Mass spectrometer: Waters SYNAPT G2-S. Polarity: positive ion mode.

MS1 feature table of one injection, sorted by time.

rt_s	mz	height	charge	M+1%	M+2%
363	335.148	5.4e2	-	-	-
366	151.076	3.5e3	-	-	-
366	427.157	3.0e3	-	-	-
366	411.199	2.5e3	-	-	-
366	383.131	1.7e3	-	-	-
366	185.116	1.7e3	-	-	-
366	433.145	1.2e3	-	-	-
366	245.117	1.1e3	-	-	-
371	247.093	3.5e3	-	-	-
371	121.065	3.3e3	-	-	-
371	324.180	3.1e3	-	-	-
371	147.080	2.4e3	-	-	-
371	239.163	1.7e3	-	-	-
371	177.090	1.5e3	-	-	-
371	397.184	1.3e3	-	-	-
371	159.081	8.8e2	-	-	-
375	105.070	3.1e3	-	-	-
375	345.205	1.2e3	-	-	-
375	537.267	9.5e2	-	-	-
378	259.132	3.6e3	-	-	-
378	187.148	3.6e3	-	-	-
378	297.167	3.5e3	-	-	-
378	159.117	3.5e3	-	-	-
378	479.185	3.4e3	-	-	-
378	179.107	3.4e3	-	-	-
378	381.189	3.3e3	-	-	-
378	279.210	3.0e3	-	-	-
378	415.193	2.7e3	-	-	-
378	351.140	2.6e3	-	-	-
378	128.063	2.4e3	-	-	-
378	279.195	2.2e3	-	-	-
378	409.219	2.2e3	-	-	-
378	143.085	1.9e3	-	-	-
378	141.070	1.8e3	-	-	-
378	185.133	1.8e3	-	-	-
378	183.117	1.7e3	-	-	-
378	155.086	1.7e3	-	-	-
378	263.126	1.7e3	-	-	-
378	429.172	1.5e3	-	-	-
378	303.231	1.4e3	-	-	-
378	177.164	1.4e3	-	-	-
378	285.185	1.3e3	-	-	-
378	199.113	1.2e3	-	-	-
378	373.181	8.3e2	-	-	-
378	227.143	8.0e2	-	-	-
383	437.177	3.6e3	-	-	-
383	535.250	3.0e3	-	-	-
383	137.096	2.9e3	-	-	-
383	397.254	2.8e3	-	-	-
383	130.050	2.7e3	-	-	-
383	325.199	2.4e3	-	-	-
383	396.242	1.8e3	-	-	-
383	290.176	1.6e3	-	-	-
383	165.070	1.5e3	-	-	-
383	309.168	1.5e3	-	-	-
383	152.062	1.3e3	-	-	-
383	412.166	1.1e3	-	-	-
383	243.138	9.7e2	-	-	-
383	201.055	9.3e2	-	-	-
387	172.976	3.5e3	-	-	-
387	354.227	3.5e3	-	-	-
387	235.132	3.1e3	-	-	-
387	213.163	2.9e3	-	-	-
387	171.117	2.7e3	-	-	-
387	161.096	2.7e3	-	-	-
387	221.154	2.5e3	-	-	-
387	297.182	2.4e3	-	-	-
387	501.229	2.3e3	-	-	-
387	157.101	2.3e3	-	-	-
387	118.066	2.1e3	-	-	-
387	325.162	2.0e3	-	-	-
387	129.069	1.8e3	-	-	-
387	232.997	1.8e3	-	-	-
387	197.132	1.8e3	-	-	-
387	211.148	1.6e3	-	-	-
387	333.205	1.5e3	-	-	-
387	215.143	1.5e3	-	-	-
387	109.065	7.8e2	-	-	-
392	349.125	3.2e3	-	-	-
392	305.172	3.1e3	-	-	-
392	351.214	2.9e3	-	-	-
392	393.224	2.7e3	-	-	-
392	333.242	2.7e3	-	-	-
392	322.200	2.6e3	-	-	-
392	401.213	2.3e3	-	-	-
392	383.166	2.0e3	-	-	-
392	363.178	1.6e3	-	-	-
392	379.173	1.2e3	-	-	-
395	451.157	3.3e3	-	-	-
395	109.102	3.1e3	-	-	-
395	529.260	3.1e3	-	-	-
395	323.182	3.1e3	-	-	-
395	411.235	3.0e3	-	-	-
395	413.265	3.0e3	-	-	-
395	481.203	2.7e3	-	-	-
395	247.169	2.5e3	-	-	-
395	263.163	2.4e3	-	-	-
395	337.162	2.1e3	-	-	-
395	303.157	2.1e3	-	-	-
395	249.148	2.0e3	-	-	-
395	355.135	2.0e3	-	-	-
395	187.112	1.9e3	-	-	-
395	189.127	1.8e3	-	-	-
395	425.178	1.7e3	-	-	-
395	349.162	1.4e3	-	-	-
395	307.151	1.4e3	-	-	-
395	423.198	1.3e3	-	-	-
395	173.097	1.3e3	-	-	-
395	277.215	1.1e3	-	-	-
395	527.243	1.0e3	-	-	-
400	607.307	3.0e3	-	-	-
400	339.178	2.9e3	-	-	-
400	324.216	2.7e3	-	-	-
400	261.148	2.2e3	-	-	-
400	344.188	2.1e3	-	-	-
400	301.142	1.8e3	-	-	-
400	443.190	1.1e3	-	-	-
404	191.143	3.6e3	-	-	-
404	551.280	3.6e3	-	-	-
404	175.148	2.9e3	-	-	-
404	265.142	2.1e3	-	-	-
404	215.106	2.1e3	-	-	-
404	245.154	1.9e3	-	-	-
404	397.257	1.6e3	-	-	-
404	365.195	1.5e3	-	-	-
404	319.152	1.3e3	-	-	-
404	415.229	1.2e3	-	-	-
404	165.127	1.2e3	-	-	-
404	114.067	9.1e2	-	-	-
404	303.196	8.1e2	-	-	-
407	426.265	3.4e3	-	-	-
407	219.138	3.0e3	-	-	-
407	149.133	2.8e3	-	-	-
407	307.189	2.5e3	-	-	-
407	193.122	2.5e3	-	-	-
407	177.128	2.4e3	-	-	-
407	289.179	2.2e3	-	-	-
407	195.138	1.8e3	-	-	-
407	261.185	1.6e3	-	-	-
407	391.209	1.6e3	-	-	-
407	407.204	1.5e3	-	-	-
407	539.282	1.3e3	-	-	-
407	291.158	1.2e3	-	-	-
407	207.137	1.1e3	-	-	-
412	163.112	3.6e3	-	-	-
412	533.234	2.2e3	-	-	-
412	335.221	2.1e3	-	-	-
412	375.178	1.7e3	-	-	-
412	335.184	1.7e3	-	-	-
412	563.350	1.5e3	-	-	-
412	417.224	1.1e3	-	-	-
412	414.268	1.0e3	-	-	-
416	413.303	2.9e3	-	-	-
416	339.267	2.9e3	-	-	-
416	495.221	2.7e3	-	-	-
416	353.193	2.0e3	-	-	-
416	419.240	2.0e3	-	-	-
416	349.199	1.9e3	-	-	-
416	283.169	1.8e3	-	-	-
416	449.253	1.8e3	-	-	-
416	577.334	1.3e3	-	-	-
416	351.178	1.1e3	-	-	-
416	361.235	9.5e2	-	-	-
420	393.152	3.2e3	-	-	-
420	257.226	1.8e3	-	-	-
420	311.148	1.7e3	-	-	-
420	547.358	8.6e2	-	-	-
420	219.140	8.0e2	-	-	-
420	545.343	7.4e2	-	-	-
420	403.245	7.3e2	-	-	-
420	479.222	6.9e2	-	-	-
424	239.162	3.2e3	-	-	-
424	483.219	2.7e3	-	-	-
424	511.252	2.4e3	-	-	-
424	215.179	1.4e3	-	-	-
424	477.241	9.3e2	-	-	-
424	201.956	4.9e2	-	-	-
429	537.265	2.6e3	-	-	-
429	199.148	2.1e3	-	-	-
429	611.377	1.6e3	-	-	-
429	347.183	1.3e3	-	-	-
429	367.209	1.2e3	-	-	-
429	277.216	9.7e2	-	-	-
429	391.172	9.1e2	-	-	-
429	291.193	6.0e2	-	-	-
432	379.245	3.2e3	-	-	-
432	415.322	2.3e3	-	-	-
432	377.230	2.1e3	-	-	-
432	397.309	1.7e3	-	-	-
432	329.173	1.7e3	-	-	-
432	479.265	1.5e3	-	-	-
432	321.242	1.1e3	-	-	-
432	229.158	8.9e2	-	-	-
432	509.237	7.4e2	-	-	-
432	471.221	5.2e2	-	-	-
432	126.972	5.2e2	-	-	-
436	443.224	3.3e3	-	-	-
436	533.311	1.7e3	-	-	-
436	467.224	1.2e3	-	-	-
436	415.316	1.2e3	-	-	-
436	471.198	5.0e2	-	-	-
436	289.141	4.6e2	-	-	-
441	366.264	3.5e3	-	-	-
441	173.079	7.6e2	-	-	-
441	141.960	4.9e2	-	-	-
441	505.277	4.1e2	-	-	-
444	235.169	3.4e3	-	-	-
444	635.375	2.2e3	-	-	-
444	240.232	9.9e2	-	-	-
444	455.261	9.4e2	-	-	-
444	471.255	7.8e2	-	-	-
444	495.258	6.8e2	-	-	-
444	515.222	6.0e2	-	-	-
444	190.934	5.8e2	-	-	-
444	204.139	4.8e2	-	-	-
449	355.263	3.2e3	-	-	-
449	485.268	2.8e3	-	-	-
449	249.184	2.5e3	-	-	-
449	203.179	2.4e3	-	-	-
449	419.203	2.2e3	-	-	-
449	271.188	1.9e3	-	-	-
449	469.240	1.6e3	-	-	-
449	203.106	1.0e3	-	-	-
449	477.207	1.0e3	-	-	-
449	441.186	1.0e3	-	-	-
449	195.086	3.9e2	-	-	-
452	382.166	9.8e2	-	-	-
452	211.132	6.5e2	-	-	-
452	457.277	5.3e2	-	-	-
452	464.281	5.1e2	-	-	-
457	149.024	1.2e3	-	-	-
457	493.277	9.7e2	-	-	-
457	217.123	6.2e2	-	-	-
457	399.325	5.1e2	-	-	-
457	405.225	3.8e2	-	-	-
461	217.108	3.9e2	-	-	-
464	377.226	3.2e2	-	-	-
464	317.170	2.5e2	-	-	-
469	228.269	2.8e3	-	-	-
469	230.140	3.0e2	-	-	-
469	119.957	2.9e2	-	-	-
472	350.254	2.5e3	-	-	-
472	443.203	9.1e2	-	-	-
472	140.993	6.1e2	-	-	-
472	317.124	3.6e2	-	-	-
472	109.970	2.3e2	-	-	-
477	191.180	1.6e3	-	-	-
477	259.167	1.4e3	-	-	-
477	359.219	4.6e2	-	-	-
477	142.986	3.3e2	-	-	-
477	245.880	2.7e2	-	-	-
477	621.272	2.0e2	-	-	-
480	251.164	3.1e3	-	-	-
480	115.965	2.8e3	1	14	-
480	272.295	2.5e3	-	-	-
480	329.209	1.6e3	-	-	-
480	300.326	8.8e2	-	-	-
480	215.889	4.2e2	-	-	-
480	233.079	3.1e2	-	-	-
480	239.087	2.0e2	-	-	-
480	135.970	1.7e2	-	-	-
480	327.192	1.6e2	-	-	-
485	100.511	7.9e2	-	-	-
485	145.955	4.3e2	-	-	-
485	235.204	3.5e2	-	-	-
485	257.910	1.9e2	-	-	-
489	253.141	2.7e3	-	-	-
489	307.188	2.0e3	-	-	-
489	237.146	1.1e3	-	-	-
489	138.980	4.0e2	-	-	-
489	345.203	3.9e2	-	-	-
489	193.131	3.5e2	-	-	-
489	116.962	2.6e2	-	-	-
492	117.960	1.3e3	-	-	-
492	351.215	6.7e2	-	-	-
492	125.972	2.4e2	-	-	-
492	141.936	1.8e2	-	-	-
492	130.066	1.6e2	-	-	-
497	141.984	2.4e3	-	-	-
497	375.213	2.1e3	-	-	-
497	219.175	9.4e2	-	-	-
497	285.205	5.3e2	-	-	-
497	401.146	2.7e2	-	-	-
497	249.148	2.4e2	-	-	-
497	332.094	2.2e2	-	-	-
497	389.228	1.9e2	-	-	-
500	257.226	2.4e3	-	-	-
500	249.183	1.1e3	-	-	-
500	385.176	5.1e2	-	-	-
500	182.962	3.6e2	-	-	-
500	247.167	3.5e2	-	-	-
500	137.965	3.1e2	-	-	-
500	251.125	2.2e2	-	-	-
500	164.119	1.6e2	-	-	-
505	271.188	8.7e2	-	-	-
505	436.345	6.1e2	-	-	-
505	353.173	2.4e2	-	-	-
505	100.014	2.4e2	-	-	-
508	165.991	7.2e2	-	-	-
508	133.975	4.8e2	-	-	-
508	143.982	4.2e2	-	-	-
508	321.205	4.2e2	-	-	-
508	291.194	2.3e2	-	-	-
513	428.372	1.3e3	-	-	-
513	143.959	6.7e2	-	-	-
513	302.079	4.3e2	-	-	-
513	167.987	3.5e2	-	-	-
513	128.958	2.7e2	-	-	-
513	118.968	2.3e2	-	-	-
513	100.077	1.9e2	-	-	-
516	263.198	1.7e3	-	-	-
516	102.955	6.6e2	-	-	-
516	241.216	5.3e2	-	-	-
516	361.146	4.4e2	-	-	-
516	101.965	4.1e2	-	-	-
516	235.207	3.8e2	-	-	-
516	114.981	1.8e2	-	-	-
520	322.272	3.1e3	-	-	-
520	282.279	1.7e3	-	-	-
520	133.064	1.5e3	-	-	-
520	379.244	5.1e2	-	-	-
520	365.229	3.9e2	-	-	-
520	140.998	3.1e2	-	-	-
520	365.106	2.4e2	-	-	-
525	335.218	1.9e3	-	-	-
525	360.362	8.6e2	-	-	-
525	105.034	7.8e2	-	-	-
525	118.066	5.0e2	-	-	-
528	124.965	2.4e3	-	-	-
528	361.235	1.9e3	-	-	-
528	329.207	1.0e3	-	-	-
528	132.056	4.6e2	-	-	-
528	263.236	4.4e2	-	-	-
528	441.225	3.6e2	-	-	-
528	142.984	3.2e2	-	-	-
528	108.068	2.4e2	-	-	-
528	331.209	2.2e2	-	-	-
533	277.214	2.3e3	-	-	-
533	126.960	1.1e3	-	-	-
533	169.036	2.9e2	-	-	-
533	104.954	2.7e2	-	-	-
536	669.380	1.2e3	-	-	-
536	243.884	6.8e2	-	-	-
536	140.994	5.6e2	-	-	-
536	318.124	3.0e2	-	-	-
536	141.937	2.5e2	-	-	-
541	156.042	7.3e2	-	-	-
541	551.323	6.4e2	-	-	-
544	226.159	1.1e3	-	-	-
544	343.224	2.7e2	-	-	-
544	138.055	2.5e2	-	-	-
548	291.229	1.4e3	-	-	-
548	321.240	9.7e2	-	-	-
548	345.236	8.7e2	-	-	-
548	236.165	7.4e2	-	-	-
548	319.223	5.1e2	-	-	-
548	148.089	3.9e2	-	-	-
548	142.990	3.0e2	-	-	-
553	507.328	2.3e3	-	-	-
553	550.430	1.8e3	1	40	-
553	279.095	9.4e2	-	-	-
553	247.243	6.2e2	-	-	-
553	265.252	5.9e2	-	-	-
553	174.090	4.2e2	-	-	-
553	164.931	3.5e2	-	-	-
553	110.072	3.0e2	-	-	-
556	363.250	2.3e3	-	-	-
556	399.213	1.3e3	1	35	-
556	367.243	9.9e2	-	-	-
556	415.187	8.6e2	-	-	-
556	349.234	8.4e2	-	-	-
556	312.218	3.3e2	-	-	-
561	313.213	1.5e3	-	-	-
561	305.247	1.3e3	-	-	-
561	133.064	1.2e3	-	-	-
561	357.240	9.6e2	-	-	-
561	307.226	4.6e2	-	-	-
561	172.097	2.5e2	-	-	-
564	327.101	2.0e3	-	-	-
564	473.343	1.9e3	-	-	-
564	623.373	1.3e3	-	-	-
564	166.084	9.3e2	-	-	-
564	535.321	7.6e2	-	-	-
564	531.385	7.5e2	-	-	-
564	343.073	6.5e2	-	-	-
564	359.104	4.9e2	-	-	-
564	181.072	4.8e2	-	-	-
564	243.882	3.4e2	-	-	-
564	385.181	3.4e2	-	-	-
569	385.292	2.7e3	-	-	-
569	429.319	1.9e3	-	-	-
569	491.297	1.8e3	-	-	-
569	407.276	1.4e3	-	-	-
569	343.131	9.9e2	-	-	-
569	622.468	8.9e2	-	-	-
569	684.202	8.8e2	1	60	48
569	152.022	7.0e2	-	-	-
569	216.922	5.3e2	-	-	-
569	377.261	5.2e2	-	-	-
569	333.151	4.6e2	-	-	-
